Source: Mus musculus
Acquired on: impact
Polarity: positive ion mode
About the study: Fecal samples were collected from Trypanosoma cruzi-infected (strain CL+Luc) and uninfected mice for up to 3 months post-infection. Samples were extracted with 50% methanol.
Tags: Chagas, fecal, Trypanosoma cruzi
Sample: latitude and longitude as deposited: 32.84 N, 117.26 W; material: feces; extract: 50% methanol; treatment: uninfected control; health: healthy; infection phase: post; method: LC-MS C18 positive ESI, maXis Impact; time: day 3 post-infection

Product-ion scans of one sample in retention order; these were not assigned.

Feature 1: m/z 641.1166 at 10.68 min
**strong (above 25% of base peak)** 115.0798 / 117.0949 / 175.1359 / 233.1770 / 313.2009 / 380.2502 / 389.2525 / 409.2681 / 438.2889 / 447.2934 / 467.3084 / 505.3359 / 563.3764 / 621.4190

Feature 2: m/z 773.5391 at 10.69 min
**strong (above 25% of base peak)** 117.0950 / 157.1262 / 175.1363 / 447.2965 / 454.2853 / 505.3361 / 570.3659 / 621.4203 / 679.4612 / 737.5030 / 769.4941 / 769.8505 / 770.1820 / 770.5128

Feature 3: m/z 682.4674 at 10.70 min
**strong (above 25% of base peak)** 682.4671
**medium (5-25%)** 117.0955 / 447.2939 / 679.4626
**weak (below 5%)** 389.2537 / 402.2612 / 431.2823 / 433.2788 / 438.2903 / 460.3045 / 505.3369 / 607.4019 / 621.4185 / 665.4439

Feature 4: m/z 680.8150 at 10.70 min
**strong (above 25% of base peak)** 117.0953 / 389.2523 / 402.2610 / 431.2819 / 433.2785 / 447.2961 / 460.3032 / 563.3755 / 607.4025 / 621.4189 / 665.4427 / 677.7945 / 678.6994 / 678.9482

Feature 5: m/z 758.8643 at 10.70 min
**strong (above 25% of base peak)** 117.0949 / 157.1245 / 175.1367 / 233.1773 / 432.2740 / 447.2936 / 461.2936 / 563.3787 / 679.4614 / 737.5051 / 755.1730 / 755.5073 / 755.8437 / 756.1826

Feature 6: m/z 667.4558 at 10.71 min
**strong (above 25% of base peak)** 667.4560
**medium (5-25%)** 117.0952 / 389.2523 / 409.2689 / 438.2908 / 447.2940 / 467.3112 / 496.3312 / 505.3342 / 563.3767 / 621.4204 / 648.1110 / 648.4434 / 648.7780

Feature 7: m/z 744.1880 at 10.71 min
**strong (above 25% of base peak)** 99.0860 / 117.0957 / 157.1259 / 175.1365 / 439.2819 / 447.2935 / 679.4572 / 737.5031 / 739.4858 / 740.4914 / 740.8337 / 741.1671 / 741.5038 / 741.8397

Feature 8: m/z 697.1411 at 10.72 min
**strong (above 25% of base peak)** 697.1415
**medium (5-25%)** 117.0950
**weak (below 5%)** 389.2516 / 409.2673 / 419.2611 / 424.2722 / 438.2889 / 447.2926 / 453.2947 / 482.3149 / 505.3318 / 563.3752 / 621.4174 / 679.4587

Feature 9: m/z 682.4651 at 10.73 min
**strong (above 25% of base peak)** 682.4655
**weak (below 5%)** 117.0957 / 389.2511 / 409.2686 / 431.2815 / 433.2769 / 438.2896 / 447.2935 / 460.3015 / 489.3230 / 505.3351 / 621.4205 / 665.4446 / 679.4579

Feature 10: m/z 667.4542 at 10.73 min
**strong (above 25% of base peak)** 667.4548
**medium (5-25%)** 117.0956 / 380.2469 / 389.2512 / 409.2688 / 438.2877 / 447.2939 / 467.3094 / 496.3311 / 505.3349 / 563.3773 / 621.4182 / 648.1082 / 648.4442

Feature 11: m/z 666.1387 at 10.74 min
**strong (above 25% of base peak)** 117.0953 / 175.1364 / 389.2522 / 409.2692 / 438.2901 / 447.2939 / 467.3094 / 505.3350 / 563.3777 / 621.4189 / 662.7850 / 663.1196 / 663.4520 / 663.7842

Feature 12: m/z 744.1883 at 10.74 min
**strong (above 25% of base peak)** 117.0956 / 157.1259 / 175.1363 / 233.1774 / 447.2927 / 468.3037 / 505.3329 / 526.3411 / 679.4583 / 737.4996 / 740.4914 / 740.8297 / 741.1677 / 741.4960

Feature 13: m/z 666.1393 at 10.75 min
**strong (above 25% of base peak)** 117.0953 / 380.2478 / 389.2528 / 409.2699 / 438.2909 / 447.2937 / 467.3103 / 496.3316 / 505.3355 / 563.3779 / 621.4182 / 662.7831 / 663.1201 / 663.4536

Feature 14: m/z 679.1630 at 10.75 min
**strong (above 25% of base peak)** 117.0955 / 389.2532 / 402.2603 / 409.2686 / 431.2819 / 433.2791 / 447.2955 / 460.3024 / 489.3218 / 491.3190 / 505.3357 / 607.4037 / 621.4183 / 665.4442

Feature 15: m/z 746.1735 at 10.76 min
**strong (above 25% of base peak)** 746.1758
**medium (5-25%)** 117.0956 / 175.1368 / 410.2597 / 438.2872 / 447.2936 / 468.2980 / 497.3234 / 621.4183 / 679.4600 / 737.5009
**weak (below 5%)** 439.2822 / 505.3354 / 563.3754

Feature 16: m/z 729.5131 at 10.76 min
**strong (above 25% of base peak)** 117.0958 / 175.1361 / 389.2522 / 447.2944 / 505.3343 / 563.3763 / 621.4174 / 679.4592 / 726.1568 / 726.4910 / 726.8268 / 727.1579
**medium (5-25%)** 446.2878 / 475.3068

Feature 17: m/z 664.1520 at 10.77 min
**strong (above 25% of base peak)** 117.0951 / 175.1361 / 351.2280 / 380.2482 / 389.2529 / 409.2687 / 438.2896 / 438.7911 / 447.2938 / 467.3112 / 496.3331 / 505.3350 / 563.3771 / 621.4184

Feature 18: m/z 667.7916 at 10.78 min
**strong (above 25% of base peak)** 667.7915
**medium (5-25%)** 117.0954 / 380.2498 / 389.2523 / 409.2686 / 438.2893 / 447.2945 / 467.3106 / 496.3309 / 505.3355 / 563.3773 / 621.4198
**weak (below 5%)** 175.1367 / 525.3539

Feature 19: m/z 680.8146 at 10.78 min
**strong (above 25% of base peak)** 117.0955 / 389.2523 / 409.2712 / 433.2777 / 447.2936 / 460.3036 / 489.3230 / 491.3199 / 505.3354 / 549.3604 / 563.3768 / 607.4025 / 621.4193 / 665.4453

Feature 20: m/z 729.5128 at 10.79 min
**strong (above 25% of base peak)** 117.0955 / 175.1370 / 233.1782 / 389.2541 / 446.2871 / 447.2938 / 475.3070 / 505.3344 / 563.3759 / 621.4186 / 679.4603 / 726.1583 / 726.4919 / 726.8275

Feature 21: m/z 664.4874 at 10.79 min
**strong (above 25% of base peak)** 117.0957 / 175.1363 / 380.2478 / 389.2533 / 409.2686 / 438.2900 / 438.7925 / 447.2950 / 467.3111 / 496.3313 / 505.3354 / 525.3522 / 563.3785 / 621.4187

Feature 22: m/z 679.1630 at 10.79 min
**strong (above 25% of base peak)** 117.0957 / 175.1366 / 389.2520 / 431.2802 / 433.2788 / 438.2890 / 447.2930 / 460.3044 / 489.3228 / 491.3204 / 505.3363 / 563.3771 / 621.4188 / 665.4455

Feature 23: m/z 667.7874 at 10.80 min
**strong (above 25% of base peak)** 667.7872
**medium (5-25%)** 389.2505 / 409.2664 / 438.2877 / 447.2917 / 467.3083 / 496.3298 / 505.3325 / 563.3746 / 621.4149
**weak (below 5%)** 117.0946 / 380.2462 / 438.7878 / 525.3502

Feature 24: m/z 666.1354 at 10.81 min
**strong (above 25% of base peak)** 117.0947 / 175.1356 / 380.2461 / 389.2503 / 409.2666 / 438.2877 / 447.2911 / 467.3088 / 467.8091 / 496.3284 / 505.3328 / 525.3498 / 563.3738 / 621.4153

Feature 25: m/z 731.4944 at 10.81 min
**strong (above 25% of base peak)** 731.4959
**medium (5-25%)** 117.0951 / 417.2638 / 446.2847 / 447.2912 / 475.3064 / 504.3267 / 505.3333 / 563.3739 / 621.4136 / 679.4564
**weak (below 5%)** 388.2447 / 438.2879 / 467.3086

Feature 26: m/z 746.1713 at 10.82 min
**strong (above 25% of base peak)** 746.1716
**medium (5-25%)** 117.0948 / 389.2506 / 409.2663 / 410.2585 / 438.2870 / 447.2917 / 468.2975 / 497.3200 / 505.3327 / 526.3379 / 679.4524 / 737.4984
**weak (below 5%)** 739.4797

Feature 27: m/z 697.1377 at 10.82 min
**strong (above 25% of base peak)** 697.1384
**medium (5-25%)** 117.0942 / 693.4559 / 693.7051
**weak (below 5%)** 175.1371 / 389.2493 / 409.2685 / 419.2623 / 447.2910 / 482.3145 / 505.3344 / 679.4543 / 682.4542 / 693.9583

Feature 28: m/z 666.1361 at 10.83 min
**strong (above 25% of base peak)** 117.0949 / 175.1359 / 380.2467 / 389.2513 / 409.2677 / 438.2872 / 438.7894 / 447.2922 / 467.3092 / 496.3287 / 505.3345 / 525.3497 / 563.3745 / 621.4168

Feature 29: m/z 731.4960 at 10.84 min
**strong (above 25% of base peak)** 731.4969
**medium (5-25%)** 117.0946 / 389.2503 / 409.2665 / 417.2640 / 446.2851 / 447.2910 / 475.3056 / 504.3272 / 505.3310 / 533.3474 / 621.4166 / 679.4583
**weak (below 5%)** 467.3085

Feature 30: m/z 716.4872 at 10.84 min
**strong (above 25% of base peak)** 716.4867
**medium (5-25%)** 117.0948 / 679.4584
**weak (below 5%)** 389.2509 / 409.2676 / 424.2724 / 438.2867 / 447.2925 / 453.2953 / 467.3107 / 482.3141 / 505.3337 / 563.3733 / 621.4147

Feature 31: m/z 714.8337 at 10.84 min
**strong (above 25% of base peak)** 117.0948 / 175.1359 / 389.2511 / 424.2727 / 447.2936 / 477.3043 / 482.3130 / 563.3768 / 621.4170 / 679.4575 / 709.4690 / 711.4785 / 711.8161 / 712.1492

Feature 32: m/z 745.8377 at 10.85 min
**strong (above 25% of base peak)** 745.8386
**medium (5-25%)** 438.2883
**weak (below 5%)** 117.0945 / 380.2454 / 389.2513 / 439.2794 / 447.2919 / 467.3075 / 468.2988 / 497.3191 / 505.3347 / 526.3412 / 679.4561 / 737.4999

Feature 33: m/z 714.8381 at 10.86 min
**strong (above 25% of base peak)** 117.0954 / 175.1373 / 419.2632 / 424.2750 / 438.2909 / 447.2938 / 453.2955 / 482.3180 / 505.3372 / 511.3403 / 563.3790 / 621.4186 / 679.4617 / 709.4727

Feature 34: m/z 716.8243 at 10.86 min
**strong (above 25% of base peak)** 716.8249
**medium (5-25%)** 117.0953 / 409.2680 / 424.2744 / 438.2904 / 447.2936 / 453.2974 / 467.3116 / 482.3139 / 505.3346 / 511.3380 / 679.4624 / 709.4702
**weak (below 5%)** 563.3760

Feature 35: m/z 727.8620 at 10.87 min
**strong (above 25% of base peak)** 117.0951 / 175.1368 / 389.2507 / 409.2687 / 417.2660 / 438.2910 / 446.2864 / 447.2937 / 475.3076 / 496.3335 / 504.3283 / 505.3365 / 621.4176 / 725.4879

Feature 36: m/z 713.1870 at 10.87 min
**strong (above 25% of base peak)** 117.0956 / 395.2545 / 409.2702 / 419.2640 / 424.2732 / 447.2938 / 453.2943 / 467.3122 / 482.3164 / 505.3379 / 563.3790 / 621.4194 / 679.4600 / 709.4710

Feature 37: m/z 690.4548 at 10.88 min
**strong (above 25% of base peak)** 667.4568 / 667.7911 / 668.1257 / 668.4592 / 687.1395 / 687.4725
**medium (5-25%)** 668.7979 / 671.1969 / 671.4506 / 686.8020 / 687.8044 / 688.1469 / 688.2252 / 688.4727

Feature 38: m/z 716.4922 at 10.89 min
**strong (above 25% of base peak)** 716.4916
**medium (5-25%)** 453.2964
**weak (below 5%)** 117.0956 / 389.2532 / 395.2564 / 409.2703 / 424.2748 / 447.2942 / 482.3172 / 505.3376 / 511.3365 / 621.4207 / 679.4630 / 709.4730

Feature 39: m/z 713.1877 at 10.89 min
**strong (above 25% of base peak)** 117.0956 / 175.1374 / 389.2539 / 409.2690 / 419.2631 / 424.2753 / 438.2910 / 447.2950 / 453.2958 / 482.3176 / 621.4204 / 651.4308 / 679.4633 / 709.4709

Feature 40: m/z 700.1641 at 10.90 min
**strong (above 25% of base peak)** 117.0954 / 447.2955 / 696.8072 / 697.1425 / 697.4767 / 697.8112
**medium (5-25%)** 175.1360 / 389.2527 / 505.3398 / 607.4036 / 621.4213 / 665.4463 / 679.4656 / 682.4666

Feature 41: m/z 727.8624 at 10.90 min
**strong (above 25% of base peak)** 117.0956 / 175.1373 / 389.2532 / 417.2686 / 446.2858 / 447.2957 / 475.3085 / 505.3347 / 621.4196 / 679.4623 / 701.8160 / 702.1484 / 725.4880 / 725.8236

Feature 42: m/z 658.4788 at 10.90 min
**strong (above 25% of base peak)** 117.0957 / 175.1371 / 313.2032 / 380.2497 / 389.2522 / 409.2707 / 438.2899 / 438.7950 / 447.2954 / 467.3118 / 496.3346 / 505.3335 / 563.3758 / 621.4149

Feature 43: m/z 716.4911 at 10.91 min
**strong (above 25% of base peak)** 716.4910
**weak (below 5%)** 117.0955 / 409.2698 / 419.2642 / 424.2748 / 438.2896 / 447.2957 / 453.2948 / 482.3156 / 505.3352 / 511.3392 / 621.4178 / 679.4598 / 709.4725

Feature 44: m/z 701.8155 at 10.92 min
**strong (above 25% of base peak)** 701.8153
**medium (5-25%)** 117.0947 / 431.2830 / 447.2943 / 621.4180
**weak (below 5%)** 389.2523 / 402.2621 / 409.2706 / 438.2920 / 460.3028 / 489.3239 / 505.3353 / 665.4449 / 679.4614

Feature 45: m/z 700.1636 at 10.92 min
**strong (above 25% of base peak)** 117.0954 / 175.1369 / 402.2601 / 431.2799 / 433.2785 / 447.2933 / 460.3035 / 505.3373 / 563.3782 / 665.4441 / 679.4594 / 696.8054 / 697.1441 / 697.4760

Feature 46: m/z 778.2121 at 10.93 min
**strong (above 25% of base peak)** 99.0852 / 117.0954 / 157.1258 / 175.1362 / 389.2531 / 461.2945 / 490.3165 / 505.3348 / 519.3355 / 563.3759 / 621.4225 / 774.5245 / 774.8563 / 775.1977

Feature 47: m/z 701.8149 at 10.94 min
**strong (above 25% of base peak)** 701.8145
**medium (5-25%)** 460.3024
**weak (below 5%)** 117.0954 / 402.2624 / 431.2818 / 433.2785 / 438.2901 / 447.2947 / 467.3103 / 489.3227 / 491.3211 / 505.3346 / 621.4184 / 679.4612

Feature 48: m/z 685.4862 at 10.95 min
**strong (above 25% of base peak)** 682.1343 / 682.4648 / 682.8010 / 683.1360
**medium (5-25%)** 117.0955 / 447.2948 / 467.3102 / 505.3360 / 563.3782 / 621.4181 / 667.4567 / 679.4597 / 682.2048 / 683.4684

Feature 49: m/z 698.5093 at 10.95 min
**strong (above 25% of base peak)** 117.0948 / 389.2529 / 402.2614 / 431.2830 / 433.2798 / 438.2900 / 447.2931 / 460.3034 / 467.3114 / 489.3226 / 505.3380 / 621.4194 / 679.4638 / 696.7132

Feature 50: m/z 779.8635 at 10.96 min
**strong (above 25% of base peak)** 779.8640
**medium (5-25%)** 117.0954
**weak (below 5%)** 99.0847 / 157.1258 / 175.1366 / 432.2725 / 438.2878 / 447.2913 / 461.2946 / 490.3149 / 519.3355 / 621.4202 / 679.4611 / 737.5020

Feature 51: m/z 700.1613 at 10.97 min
**strong (above 25% of base peak)** 117.0952 / 402.2606 / 431.2824 / 433.2787 / 438.2885 / 447.2945 / 489.3217 / 491.3202 / 505.3341 / 563.3752 / 607.4027 / 621.4170 / 665.4434 / 679.4594

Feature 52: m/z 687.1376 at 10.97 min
**strong (above 25% of base peak)** 687.1381
**medium (5-25%)** 380.2481 / 389.2513 / 409.2678 / 438.2905 / 447.2946 / 467.3113 / 496.3300 / 505.3365 / 563.3767 / 621.4192 / 667.4581 / 667.7909 / 679.4592

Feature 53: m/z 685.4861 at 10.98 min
**strong (above 25% of base peak)** 117.0955 / 389.2520 / 409.2685 / 438.2881 / 447.2954 / 467.3102 / 496.3320 / 505.3344 / 563.3792 / 621.4164 / 679.4598 / 682.1306 / 682.4645 / 682.7999

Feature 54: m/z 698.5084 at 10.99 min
**strong (above 25% of base peak)** 117.0954 / 402.2609 / 431.2793 / 438.2884 / 447.2943 / 460.3017 / 467.3094 / 489.3220 / 505.3339 / 621.4185 / 679.4588 / 696.4621 / 696.7138 / 696.9614

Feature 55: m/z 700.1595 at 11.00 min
**strong (above 25% of base peak)** 117.0951 / 389.2516 / 431.2817 / 433.2771 / 438.2888 / 447.2908 / 460.3007 / 467.3088 / 489.3185 / 491.3183 / 563.3735 / 621.4164 / 665.4426 / 679.4576

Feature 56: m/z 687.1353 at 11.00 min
**strong (above 25% of base peak)** 687.1357
**medium (5-25%)** 117.0947 / 380.2462 / 389.2511 / 409.2680 / 438.2877 / 447.2922 / 467.3093 / 496.3299 / 505.3334 / 563.3735 / 621.4158 / 679.4567
**weak (below 5%)** 525.3507

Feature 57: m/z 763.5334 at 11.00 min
**strong (above 25% of base peak)** 117.0947 / 157.1253 / 175.1362 / 233.1775 / 410.2578 / 447.2916 / 468.3012 / 497.3174 / 505.3339 / 555.3639 / 679.4600 / 737.4995 / 760.1755 / 760.5140

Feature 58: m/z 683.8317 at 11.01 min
**strong (above 25% of base peak)** 117.0950 / 380.2460 / 389.2514 / 409.2671 / 438.2874 / 447.2924 / 467.3084 / 496.3296 / 505.3332 / 525.3510 / 563.3741 / 621.4152 / 679.4590 / 682.1309

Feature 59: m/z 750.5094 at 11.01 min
**strong (above 25% of base peak)** 750.5103
**weak (below 5%)** 117.0951 / 388.2440 / 389.2518 / 417.2627 / 438.2913 / 446.2849 / 475.3042 / 504.3304 / 505.3353 / 563.3726 / 621.4163 / 679.4575 / 737.4979

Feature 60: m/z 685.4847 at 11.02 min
**strong (above 25% of base peak)** 117.0949 / 175.1360 / 380.2465 / 389.2512 / 409.2680 / 438.2894 / 447.2918 / 467.3096 / 467.8111 / 496.3312 / 505.3333 / 563.3760 / 621.4163 / 679.4581

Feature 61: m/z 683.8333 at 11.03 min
**strong (above 25% of base peak)** 117.0948 / 175.1362 / 380.2474 / 389.2518 / 409.2677 / 438.2887 / 447.2926 / 467.3103 / 496.3309 / 505.3347 / 525.3505 / 563.3759 / 621.4168 / 679.4578

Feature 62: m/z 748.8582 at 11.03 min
**strong (above 25% of base peak)** 117.0953 / 175.1358 / 233.1780 / 417.2639 / 438.2873 / 446.2868 / 447.2933 / 475.3086 / 505.3333 / 533.3484 / 737.4993 / 745.5001 / 745.8354 / 746.1697

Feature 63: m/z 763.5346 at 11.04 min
**strong (above 25% of base peak)** 117.0948 / 157.1259 / 175.1363 / 233.1770 / 409.2665 / 439.2799 / 447.2898 / 467.3105 / 468.3004 / 497.3195 / 505.3352 / 526.3419 / 737.5003 / 760.1744

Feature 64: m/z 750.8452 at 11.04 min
**strong (above 25% of base peak)** 750.8455
**medium (5-25%)** 117.0952 / 417.2653 / 446.2878 / 447.2931 / 467.3064 / 475.3062 / 504.3280 / 505.3355 / 533.3486 / 679.4592 / 737.5012
**weak (below 5%)** 389.2519 / 621.4185

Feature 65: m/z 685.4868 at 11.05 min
**strong (above 25% of base peak)** 117.0956 / 175.1362 / 380.2474 / 389.2532 / 409.2699 / 438.2900 / 447.2946 / 467.3101 / 496.3313 / 505.3360 / 525.3525 / 563.3769 / 621.4178 / 679.4601

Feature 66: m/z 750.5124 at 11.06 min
**strong (above 25% of base peak)** 750.5134
**weak (below 5%)** 117.0958 / 175.1358 / 389.2534 / 417.2673 / 438.2894 / 447.2935 / 467.3126 / 475.3079 / 504.3290 / 505.3340 / 533.3496 / 679.4592 / 737.5013

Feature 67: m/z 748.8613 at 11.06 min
**strong (above 25% of base peak)** 117.0952 / 157.1262 / 175.1357 / 417.2655 / 446.2855 / 447.2929 / 475.3062 / 504.3291 / 505.3354 / 533.3483 / 563.3751 / 621.4199 / 679.4610 / 737.5017

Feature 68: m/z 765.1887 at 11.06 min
**strong (above 25% of base peak)** 765.1893
**medium (5-25%)** 497.3234
**weak (below 5%)** 117.0965 / 175.1368 / 389.2530 / 410.2588 / 438.2900 / 439.2821 / 447.2927 / 468.3012 / 505.3394 / 526.3407 / 679.4623 / 737.5043

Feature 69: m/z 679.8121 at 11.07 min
**strong (above 25% of base peak)** 117.0956 / 175.1364 / 186.1277 / 233.1786 / 380.2477 / 389.2516 / 409.2686 / 438.2896 / 447.2934 / 467.3112 / 496.3331 / 505.3367 / 563.3773 / 621.4191

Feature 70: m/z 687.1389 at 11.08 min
**strong (above 25% of base peak)** 687.1393
**medium (5-25%)** 389.2524 / 409.2697 / 438.2896 / 447.2948 / 467.3103 / 505.3349 / 563.3774 / 621.4191 / 679.4617
**weak (below 5%)** 117.0957 / 380.2482 / 496.3322 / 525.3519

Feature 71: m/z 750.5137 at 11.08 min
**strong (above 25% of base peak)** 750.5131
**weak (below 5%)** 117.0957 / 175.1360 / 389.2536 / 417.2656 / 446.2860 / 447.2934 / 467.3116 / 475.3089 / 504.3295 / 533.3483 / 563.3799 / 679.4615 / 737.5018

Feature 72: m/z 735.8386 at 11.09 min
**strong (above 25% of base peak)** 735.8376
**medium (5-25%)** 117.0957 / 453.2956
**weak (below 5%)** 389.2523 / 409.2691 / 424.2730 / 438.2889 / 447.2950 / 467.3076 / 482.3156 / 496.3295 / 505.3370 / 511.3366 / 679.4598

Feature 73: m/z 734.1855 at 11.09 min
**strong (above 25% of base peak)** 117.0955 / 175.1369 / 389.2539 / 424.2738 / 438.2901 / 447.2966 / 453.2948 / 482.3155 / 563.3764 / 679.4609 / 686.8054 / 687.1387 / 731.1670 / 731.5021

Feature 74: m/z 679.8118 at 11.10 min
**strong (above 25% of base peak)** 117.0951 / 157.1251 / 175.1371 / 233.1784 / 380.2475 / 389.2535 / 409.2694 / 438.2906 / 447.2936 / 467.3117 / 496.3311 / 505.3348 / 563.3774 / 621.4207

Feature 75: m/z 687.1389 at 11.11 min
**strong (above 25% of base peak)** 687.1392
**medium (5-25%)** 389.2532 / 409.2691 / 438.2898 / 447.2946 / 467.3105 / 496.3315 / 505.3355 / 563.3768 / 621.4188 / 679.4606
**weak (below 5%)** 117.0954 / 380.2483 / 525.3521

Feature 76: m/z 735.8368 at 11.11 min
**strong (above 25% of base peak)** 735.8381
**weak (below 5%)** 117.0958 / 389.2540 / 409.2680 / 419.2629 / 424.2734 / 438.2899 / 447.2936 / 453.2958 / 467.3108 / 482.3163 / 511.3356 / 621.4219 / 679.4612

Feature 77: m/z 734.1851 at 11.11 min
**strong (above 25% of base peak)** 117.0952 / 175.1364 / 409.2708 / 419.2649 / 424.2768 / 447.2939 / 453.2963 / 477.3060 / 482.3169 / 505.3373 / 511.3391 / 679.4597 / 687.1363 / 709.4720

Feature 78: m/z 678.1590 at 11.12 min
**strong (above 25% of base peak)** 117.0955 / 175.1373 / 380.2504 / 389.2526 / 409.2681 / 438.2902 / 447.2937 / 467.3104 / 496.3321 / 505.3351 / 674.6995 / 674.9511 / 675.2025 / 675.4529

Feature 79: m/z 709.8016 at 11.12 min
**strong (above 25% of base peak)** 686.8047 / 687.1390 / 687.4738 / 687.8079 / 706.4875
**medium (5-25%)** 688.1422 / 706.1489 / 706.8189 / 707.1550 / 707.4750 / 707.7211 / 707.9696 / 708.2192

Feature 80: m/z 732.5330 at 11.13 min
**strong (above 25% of base peak)** 117.0951 / 389.2516 / 395.2526 / 409.2686 / 419.2645 / 424.2739 / 438.2886 / 447.2961 / 453.2965 / 467.3090 / 482.3164 / 511.3370 / 621.4202 / 709.4711

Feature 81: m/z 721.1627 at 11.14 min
**strong (above 25% of base peak)** 721.1620
**medium (5-25%)** 117.0959 / 409.2686 / 438.2892 / 489.3240 / 701.4821 / 701.8141 / 702.1513 / 718.7269 / 718.9771
**weak (below 5%)** 402.2623 / 447.2928 / 467.3091 / 679.4642

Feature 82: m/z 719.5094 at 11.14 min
**strong (above 25% of base peak)** 701.4797 / 716.1526 / 716.4896 / 716.8267 / 717.1612
**medium (5-25%)** 117.0961 / 389.2527 / 431.2799 / 447.2969 / 467.3103 / 505.3360 / 563.3763 / 621.4172 / 701.8160

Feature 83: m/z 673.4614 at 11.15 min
**strong (above 25% of base peak)** 87.0496 / 108.0918 / 115.0801 / 117.0949 / 175.1378 / 389.2547 / 447.2940 / 505.3311 / 563.3702 / 670.4437 / 670.9453 / 671.1989 / 671.4438 / 671.6937

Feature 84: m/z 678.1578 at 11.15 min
**strong (above 25% of base peak)** 117.0959 / 409.2680 / 438.2910 / 447.2935 / 674.7004 / 674.9503 / 675.2014 / 675.4545
**medium (5-25%)** 175.1358 / 389.2519 / 467.3091 / 496.3304 / 505.3370 / 563.3779

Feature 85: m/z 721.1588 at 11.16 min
**strong (above 25% of base peak)** 721.1600
**medium (5-25%)** 117.0959 / 431.2825
**weak (below 5%)** 409.2680 / 438.2888 / 447.2934 / 460.3016 / 467.3120 / 489.3206 / 563.3747 / 621.4191 / 679.4579 / 701.4782 / 701.8126

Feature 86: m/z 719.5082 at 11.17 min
**strong (above 25% of base peak)** 117.0956 / 433.2788 / 438.2895 / 447.2938 / 460.3004 / 467.3102 / 489.3233 / 563.3768 / 621.4171 / 665.4412 / 679.4615 / 716.1562 / 716.4860 / 716.8195

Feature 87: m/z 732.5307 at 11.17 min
**strong (above 25% of base peak)** 117.0952 / 175.1367 / 409.2692 / 424.2731 / 438.2894 / 447.2938 / 453.2940 / 467.3092 / 482.3164 / 496.3322 / 511.3333 / 621.4138 / 679.4619 / 709.4688

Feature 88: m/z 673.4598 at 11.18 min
**strong (above 25% of base peak)** 87.0491 / 108.0892 / 115.0795 / 117.0960 / 133.0909 / 157.1255 / 175.1358 / 389.2484 / 447.2926 / 505.3316 / 563.3813 / 621.4169 / 670.4400 / 670.9451

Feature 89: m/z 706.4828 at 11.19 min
**strong (above 25% of base peak)** 686.8014 / 687.1369 / 706.4842
**medium (5-25%)** 380.2483 / 389.2514 / 409.2679 / 438.2881 / 447.2917 / 467.3100 / 496.3273 / 505.3347 / 621.4183 / 687.4716 / 687.8063

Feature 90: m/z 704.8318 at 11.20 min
**strong (above 25% of base peak)** 701.4784 / 701.8120 / 702.1465 / 702.4781
**medium (5-25%)** 389.2512 / 409.2666 / 438.2880 / 447.2914 / 621.4179 / 679.4584 / 686.8041 / 687.1332 / 687.4714 / 702.8154

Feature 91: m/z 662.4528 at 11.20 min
**strong (above 25% of base peak)** 89.0636 / 133.0888 / 175.1392 / 446.2825 / 453.2926 / 468.2974 / 504.3261 / 511.3258 / 526.3398 / 570.3688 / 621.4135 / 659.9349 / 660.1848 / 660.4347
